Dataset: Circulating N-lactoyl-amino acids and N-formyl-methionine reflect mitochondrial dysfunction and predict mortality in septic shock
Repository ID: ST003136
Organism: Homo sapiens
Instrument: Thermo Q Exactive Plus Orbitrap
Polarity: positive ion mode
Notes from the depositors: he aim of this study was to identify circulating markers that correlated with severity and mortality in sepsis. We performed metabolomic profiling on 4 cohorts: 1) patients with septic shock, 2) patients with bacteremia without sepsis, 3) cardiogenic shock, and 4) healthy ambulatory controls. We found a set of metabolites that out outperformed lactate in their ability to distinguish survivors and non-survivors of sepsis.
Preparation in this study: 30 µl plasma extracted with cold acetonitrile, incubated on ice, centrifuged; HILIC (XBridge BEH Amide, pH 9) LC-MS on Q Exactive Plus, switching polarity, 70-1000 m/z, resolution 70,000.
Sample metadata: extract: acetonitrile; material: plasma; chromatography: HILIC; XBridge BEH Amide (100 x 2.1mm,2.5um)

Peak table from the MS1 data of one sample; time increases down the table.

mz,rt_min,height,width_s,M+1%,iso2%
182.093,4.22,7.0e4,5,-,-
191.081,4.24,1.3e6,7,10,-
319.186,4.24,1.2e6,8,14,-
115.087,4.24,7.8e5,5,-,-
154.086,4.24,7.5e5,6,-,-
363.162,4.24,7.3e5,3,-,-
183.074,4.24,7.0e5,5,-,-
235.019,4.24,5.1e5,5,-,-
511.054,4.24,4.5e5,3,-,-
213.037,4.24,3.4e5,5,-,-
489.299,4.24,3.3e5,7,27,-
431.250,4.24,2.9e5,5,-,-
161.092,4.24,2.8e5,5,-,-
407.189,4.24,2.5e5,5,-,-
219.123,4.24,2.4e5,5,-,-
511.284,4.24,2.2e5,10,45,-
197.053,4.24,2.2e5,6,-,-
328.196,4.24,1.8e5,5,-,-
192.089,4.24,1.7e5,8,-,-
237.133,4.24,1.5e5,5,-,-
306.166,4.24,1.5e5,5,-,-
346.222,4.24,1.4e5,11,-,-
213.064,4.24,1.3e5,9,-,-
214.144,4.24,1.3e5,10,-,-
219.035,4.24,1.2e5,5,-,-
158.093,4.24,1.0e5,13,-,-
256.104,4.24,7.7e4,6,-,-
319.136,4.26,8.1e5,6,-,-
212.089,4.26,7.1e5,6,-,-
176.066,4.26,5.8e5,6,-,-
104.071,4.26,5.7e5,7,-,-
194.103,4.26,2.0e5,7,-,-
185.042,4.26,1.8e5,5,-,-
341.181,4.26,1.8e5,5,-,-
159.076,4.26,1.3e5,9,-,-
216.084,4.26,1.1e5,6,-,-
75.031,4.26,9.1e4,6,-,-
89.035,4.26,7.0e4,18,-,-
273.048,4.28,1.5e6,6,6,-
188.067,4.28,9.6e5,5,-,-
122.081,4.28,9.5e5,11,-,-
297.154,4.28,9.2e5,5,11,-
366.187,4.28,5.2e5,6,-,-
217.068,4.28,3.3e5,7,-,-
176.030,4.28,3.1e5,4,-,-
284.170,4.28,2.8e5,6,-,-
132.119,4.28,2.6e5,7,-,-
103.050,4.28,1.9e5,7,-,-
243.084,4.28,1.9e5,5,-,-
184.064,4.28,1.8e5,6,-,-
402.285,4.28,1.7e5,7,-,-
235.093,4.28,1.3e5,6,-,-
286.115,4.28,1.1e5,7,-,-
86.106,4.28,9.3e4,5,-,-
113.071,4.28,8.3e4,11,-,-
266.106,4.28,7.5e4,6,-,-
705.432,4.30,1.1e6,7,45,12
283.033,4.30,7.4e5,7,-,-
212.103,4.30,6.4e5,6,-,-
90.055,4.30,5.0e5,6,-,-
132.066,4.30,4.9e5,5,-,-
674.375,4.30,4.4e5,5,-,-
565.262,4.30,4.4e5,7,33,-
329.128,4.30,3.1e5,4,-,-
137.069,4.30,2.9e5,6,-,-
187.058,4.30,2.2e5,7,-,-
371.032,4.30,1.8e5,7,-,-
227.089,4.30,1.4e5,7,-,-
640.369,4.30,9.9e4,5,-,-
97.076,4.30,9.8e4,12,-,-
809.331,4.30,8.0e4,5,-,-
576.107,4.32,1.3e6,6,23,10
225.085,4.32,1.2e6,5,-,-
203.103,4.32,8.8e5,5,-,-
380.095,4.32,6.6e5,5,-,-
209.056,4.32,5.6e5,6,-,-
560.307,4.32,5.6e5,6,36,-
196.061,4.32,5.3e5,5,-,-
598.088,4.32,4.4e5,6,27,-
582.127,4.32,4.3e5,6,-,-
121.029,4.32,4.0e5,5,-,-
334.197,4.32,2.2e5,5,-,-
230.139,4.32,1.9e5,8,-,-
511.128,4.32,1.9e5,5,-,-
331.227,4.32,1.8e5,6,-,-
179.045,4.32,1.6e5,6,-,-
390.009,4.32,1.1e5,5,-,-
313.216,4.32,1.1e5,5,-,-
136.037,4.32,9.9e4,12,-,-
70.065,4.32,9.5e4,11,-,-
174.112,4.32,7.8e4,11,-,-
242.068,4.34,1.3e6,6,22,-
396.043,4.34,9.0e5,5,11,-
519.088,4.34,7.6e5,6,24,15
223.118,4.34,6.4e5,5,-,-
313.187,4.34,5.0e5,5,-,-
224.101,4.34,4.6e5,8,-,-
289.041,4.34,3.8e5,11,16,-
96.081,4.34,3.2e5,6,-,-
374.035,4.34,2.7e5,6,-,-
533.110,4.34,2.7e5,6,-,-
396.071,4.34,2.5e5,5,-,-
298.186,4.34,2.4e5,5,-,-
311.181,4.34,2.4e5,5,-,-
364.099,4.34,2.3e5,4,-,-
188.176,4.34,2.2e5,38,-,-
558.291,4.34,2.0e5,11,32,-
391.117,4.34,1.9e5,5,-,-
277.116,4.34,1.9e5,5,-,-
235.118,4.34,1.8e5,5,-,-
71.060,4.34,1.8e5,9,-,-
487.284,4.34,1.7e5,6,-,-
604.108,4.34,1.7e5,5,-,-
318.118,4.34,1.7e5,5,-,-
561.073,4.34,1.5e5,8,-,-
347.222,4.34,1.3e5,6,-,-
89.071,4.34,1.3e5,9,-,-
324.058,4.34,1.3e5,6,-,-
200.140,4.34,1.3e5,7,-,-
268.129,4.34,1.3e5,5,-,-
125.004,4.34,1.3e5,6,-,-
99.044,4.34,1.3e5,6,-,-
263.139,4.34,1.2e5,6,-,-
618.384,4.34,1.1e5,8,-,-
252.196,4.34,1.1e5,7,-,-
184.528,4.34,8.6e4,5,-,-
155.043,4.35,1.6e6,7,-,-
302.196,4.35,1.5e6,7,18,-
287.160,4.35,1.2e6,6,-,-
215.064,4.35,6.2e5,6,-,-
111.053,4.35,5.1e5,7,-,-
400.269,4.35,4.0e5,9,16,-
171.017,4.35,3.0e5,7,-,-
158.129,4.35,2.1e5,9,-,-
563.246,4.35,1.7e5,11,-,-
240.144,4.35,1.5e5,5,-,-
116.034,4.35,1.5e5,7,-,-
193.082,4.35,1.5e5,6,-,-
543.280,4.35,1.2e5,8,-,-
448.113,4.35,1.2e5,12,-,-
308.122,4.35,1.1e5,7,-,-
134.058,4.35,8.2e4,6,-,-
205.082,4.35,6.8e4,5,-,-
304.162,4.37,9.8e5,7,13,-
226.129,4.37,9.6e5,5,-,-
88.076,4.37,7.6e5,8,-,-
258.074,4.37,5.7e5,5,-,-
268.080,4.37,5.4e5,5,-,-
163.097,4.37,5.0e5,5,-,-
203.116,4.37,4.8e5,9,-,-
632.401,4.37,2.6e5,6,-,-
247.106,4.37,2.4e5,6,-,-
637.356,4.37,2.0e5,6,39,-
267.155,4.37,1.7e5,7,-,-
188.128,4.37,1.7e5,12,-,-
615.374,4.37,1.6e5,6,-,-
473.064,4.37,1.6e5,7,-,-
403.321,4.37,1.3e5,4,-,-
174.124,4.37,1.2e5,8,-,-
134.118,4.37,1.1e5,27,-,-
103.039,4.37,1.1e5,9,-,-
606.349,4.37,7.0e4,5,-,-
182.079,4.39,9.9e5,5,-,-
284.064,4.39,5.7e5,6,-,-
340.197,4.39,4.1e5,5,-,-
277.097,4.39,4.0e5,6,-,-
301.097,4.39,3.3e5,6,-,-
152.071,4.39,2.8e5,5,-,-
227.083,4.39,2.5e5,5,-,-
234.087,4.39,1.8e5,8,-,-
300.088,4.39,1.7e5,6,-,-
278.106,4.39,1.7e5,7,-,-
377.192,4.39,1.6e5,8,-,-
135.044,4.39,1.3e5,6,-,-
552.160,4.39,1.1e5,6,-,-
391.157,4.39,9.8e4,7,-,-
218.103,4.39,7.9e4,12,-,-
291.191,4.41,5.3e5,5,-,-
282.134,4.41,3.8e5,7,-,-
172.083,4.41,3.8e5,6,-,-
274.165,4.41,2.8e5,7,-,-
240.084,4.41,2.4e5,6,-,-
530.178,4.41,1.7e5,7,-,-
165.014,4.41,1.5e5,7,-,-
162.058,4.41,1.5e5,7,-,-
237.087,4.41,1.5e5,8,-,-
292.174,4.41,1.3e5,7,-,-
142.123,4.41,1.2e5,13,-,-
243.134,4.41,1.0e5,12,-,-
228.994,4.41,9.7e4,7,-,-
489.208,4.41,9.6e4,9,-,-
195.024,4.41,7.9e4,6,-,-
199.064,4.43,1.4e6,6,7,8
372.195,4.43,1.3e6,6,19,-
176.066,4.43,7.2e5,6,-,-
221.092,4.43,7.0e5,8,-,-
275.124,4.43,5.7e5,6,-,-
288.101,4.43,4.0e5,6,-,-
197.078,4.43,3.8e5,6,-,-
194.065,4.43,3.7e5,6,-,-
348.238,4.43,3.4e5,7,21,-
210.039,4.43,1.7e5,6,-,-
243.074,4.43,1.5e5,7,-,-
222.122,4.43,1.1e5,8,-,-
479.242,4.43,1.1e5,5,-,-
769.365,4.43,1.0e5,6,-,-
313.079,4.43,7.5e4,8,-,-
221.045,4.45,1.2e6,6,-,-
158.081,4.45,1.2e6,10,7,-
140.071,4.45,4.0e5,5,-,-
392.095,4.45,3.7e5,5,-,-
309.156,4.45,3.4e5,6,-,-
297.106,4.45,3.4e5,6,-,-
156.066,4.45,3.3e5,5,-,-
416.185,4.45,3.1e5,6,-,-
475.247,4.45,2.9e5,6,-,-
408.069,4.45,2.8e5,5,-,-
261.145,4.45,2.7e5,5,-,-
176.092,4.45,2.3e5,8,-,-
228.098,4.45,2.3e5,6,-,-
231.134,4.45,2.3e5,5,-,-
174.076,4.45,2.2e5,5,-,-
180.063,4.45,2.1e5,5,-,-
98.060,4.45,2.0e5,7,-,-
257.113,4.45,1.8e5,5,-,-
127.050,4.45,1.5e5,5,-,-
370.113,4.45,1.4e5,6,-,-
220.108,4.45,1.4e5,29,-,-
277.116,4.45,1.4e5,7,-,-
337.176,4.45,1.4e5,8,-,-
394.177,4.45,1.2e5,6,-,-
80.948,4.45,1.2e5,10,-,-
203.081,4.45,1.2e5,7,-,-
131.084,4.45,1.1e5,7,-,-
99.067,4.45,9.0e4,10,-,-
82.065,4.45,8.8e4,7,-,-
254.085,4.45,7.7e4,6,-,-
146.980,4.45,7.1e4,27,-,-
348.104,4.47,1.5e6,7,12,-
86.060,4.47,1.2e6,5,-,-
88.076,4.47,1.0e6,8,5,-
122.081,4.47,9.7e5,12,-,-
72.081,4.47,9.4e5,8,-,-
172.097,4.47,7.7e5,7,6,-
353.192,4.47,7.2e5,6,15,-
157.072,4.47,6.8e5,5,-,-
132.108,4.47,5.0e5,10,-,-
370.086,4.47,3.0e5,5,-,-
186.112,4.47,2.9e5,5,-,-
324.080,4.47,2.9e5,5,-,-
104.992,4.47,2.7e5,23,-,-
179.054,4.47,2.6e5,5,-,-
86.100,4.47,2.3e5,6,-,-
171.113,4.47,2.0e5,15,-,-
233.113,4.47,1.9e5,6,-,-
392.068,4.47,1.6e5,5,-,-
351.176,4.47,1.4e5,5,-,-
288.159,4.47,1.3e5,17,-,-
302.098,4.47,1.3e5,6,-,-
189.123,4.47,1.1e5,8,-,-
190.098,4.47,1.1e5,24,-,-
470.095,4.47,1.0e5,8,-,-
173.071,4.47,9.4e4,10,-,-
73.076,4.47,9.0e4,17,-,-
194.079,4.47,8.3e4,10,-,-
141.066,4.47,7.6e4,20,-,-
247.079,4.47,7.2e4,8,-,-
222.097,4.49,1.4e6,10,8,-
211.069,4.49,1.3e6,6,-,-
199.058,4.49,1.2e6,5,-,-
162.076,4.49,1.2e6,6,-,-
175.058,4.49,1.1e6,6,-,-
129.102,4.49,1.0e6,7,-,-
138.055,4.49,7.2e5,10,8,-
144.066,4.49,5.1e5,11,-,-
207.024,4.49,5.1e5,5,-,-
206.040,4.49,4.7e5,5,-,-
465.169,4.49,4.5e5,6,20,-
255.095,4.49,4.4e5,5,-,-
120.066,4.49,3.7e5,5,-,-
192.123,4.49,3.4e5,7,-,-
189.087,4.49,3.3e5,5,-,-
346.222,4.49,3.0e5,7,-,-
126.055,4.49,3.0e5,10,-,-
215.103,4.49,2.1e5,7,-,-
408.180,4.49,1.6e5,6,-,-
242.113,4.49,1.4e5,6,-,-
257.186,4.49,1.4e5,5,-,-
164.038,4.49,1.4e5,6,-,-
315.041,4.49,1.3e5,5,-,-
279.031,4.49,1.3e5,7,-,-
236.059,4.49,1.3e5,5,-,-
96.044,4.49,1.2e5,11,-,-
180.087,4.49,1.0e5,6,-,-
98.071,4.49,9.1e4,20,-,-
137.071,4.49,8.6e4,11,-,-
127.039,4.49,7.7e4,8,-,-
277.085,4.51,1.5e6,6,10,-
203.103,4.51,1.5e6,7,8,-
128.071,4.51,1.4e6,6,-,-
299.067,4.51,1.2e6,6,-,-
184.058,4.51,1.1e6,5,-,-
277.176,4.51,1.0e6,5,-,-
427.180,4.51,8.0e5,5,-,-
306.002,4.51,5.4e5,7,-,-
159.065,4.51,4.6e5,7,-,-
446.174,4.51,4.5e5,5,-,-
230.139,4.51,4.0e5,6,-,-
267.095,4.51,3.6e5,5,-,-
165.076,4.51,3.4e5,5,-,-
334.197,4.51,3.1e5,5,-,-
245.113,4.51,3.1e5,7,-,-
415.114,4.51,2.8e5,5,-,-
284.020,4.51,2.8e5,7,-,-
199.001,4.51,2.6e5,26,-,-
182.102,4.51,2.5e5,5,-,-
335.112,4.51,1.9e5,5,-,-
74.071,4.51,1.9e5,5,-,-
191.139,4.51,1.6e5,5,-,-
321.976,4.51,1.5e5,5,-,-
190.045,4.51,1.5e5,5,-,-
198.087,4.51,1.3e5,6,-,-
321.078,4.51,1.3e5,7,-,-
87.044,4.51,1.2e5,8,-,-
321.049,4.51,1.0e5,5,-,-
216.033,4.51,9.4e4,7,-,-
398.253,4.51,7.9e4,8,-,-
132.066,4.53,1.6e6,6,-,-
184.037,4.53,4.6e5,5,-,-
90.055,4.53,1.7e5,8,-,-
247.066,4.53,1.5e5,5,-,-
239.100,4.53,1.4e5,6,-,-
243.057,4.53,1.2e5,5,-,-
87.057,4.53,1.1e5,5,-,-
72.044,4.53,9.5e4,17,-,-
127.087,4.53,9.2e4,8,-,-
283.139,4.53,8.6e4,13,-,-
356.164,4.55,1.2e6,7,15,-
154.047,4.55,9.5e5,6,-,-
102.055,4.55,6.7e5,7,-,-
241.079,4.55,5.5e5,4,-,-
85.028,4.55,4.7e5,7,-,-
162.014,4.55,4.0e5,5,-,-
175.071,4.55,3.8e5,6,-,-
194.022,4.55,2.7e5,5,-,-
148.114,4.55,2.7e5,8,-,-
433.071,4.55,2.6e5,5,-,-
240.121,4.55,2.3e5,5,-,-
295.132,4.55,2.1e5,5,-,-
148.043,4.55,2.1e5,5,-,-
173.056,4.55,1.9e5,5,-,-
87.026,4.55,1.9e5,5,-,-
350.121,4.55,1.9e5,14,-,-
243.139,4.55,1.9e5,5,-,-
352.154,4.55,1.7e5,5,-,-
217.118,4.55,1.6e5,8,-,-
151.056,4.55,1.2e5,5,-,-
202.071,4.55,1.2e5,6,-,-
220.151,4.55,1.2e5,5,-,-
214.082,4.55,1.0e5,6,-,-
219.136,4.55,8.3e4,11,-,-
162.113,4.55,7.2e4,6,-,-
224.113,4.57,1.3e6,4,-,-
231.047,4.57,4.5e5,6,-,-
106.111,4.57,3.8e5,7,-,-
165.014,4.57,2.6e5,4,-,-
200.092,4.57,2.1e5,4,-,-
259.079,4.57,2.1e5,5,-,-
195.113,4.57,1.6e5,5,-,-
488.099,4.57,1.2e5,14,-,-
182.082,4.57,1.0e5,5,-,-
240.134,4.57,1.0e5,5,-,-
130.050,4.57,8.1e4,13,-,-
418.025,4.59,9.6e5,6,13,-
519.088,4.59,6.1e5,5,-,-
390.009,4.59,4.0e5,6,-,-
742.163,4.59,3.0e5,6,-,-
503.615,4.59,2.9e5,9,-,-
433.999,4.59,2.7e5,5,-,-
440.006,4.59,2.2e5,11,-,-
764.145,4.59,1.9e5,6,-,-
542.297,4.59,1.5e5,6,-,-
264.034,4.59,1.1e5,7,-,-
183.080,4.61,6.4e5,8,-,-
125.004,4.61,6.3e5,6,-,-
126.012,4.61,5.4e5,6,-,-
563.351,4.61,4.5e5,6,27,-
324.058,4.61,3.9e5,6,-,-
156.022,4.61,3.7e5,6,-,-
258.024,4.61,3.7e5,7,-,-
359.113,4.61,3.6e5,6,-,-
167.027,4.61,3.5e5,7,-,-
743.677,4.61,3.5e5,5,-,-
898.149,4.61,3.3e5,5,-,-
732.185,4.61,3.3e5,5,-,-
779.194,4.61,2.8e5,7,-,-
227.005,4.61,2.3e5,7,-,-
282.179,4.61,2.2e5,9,-,-
112.021,4.61,1.8e5,5,-,-
120.281,4.61,1.7e5,7,-,-
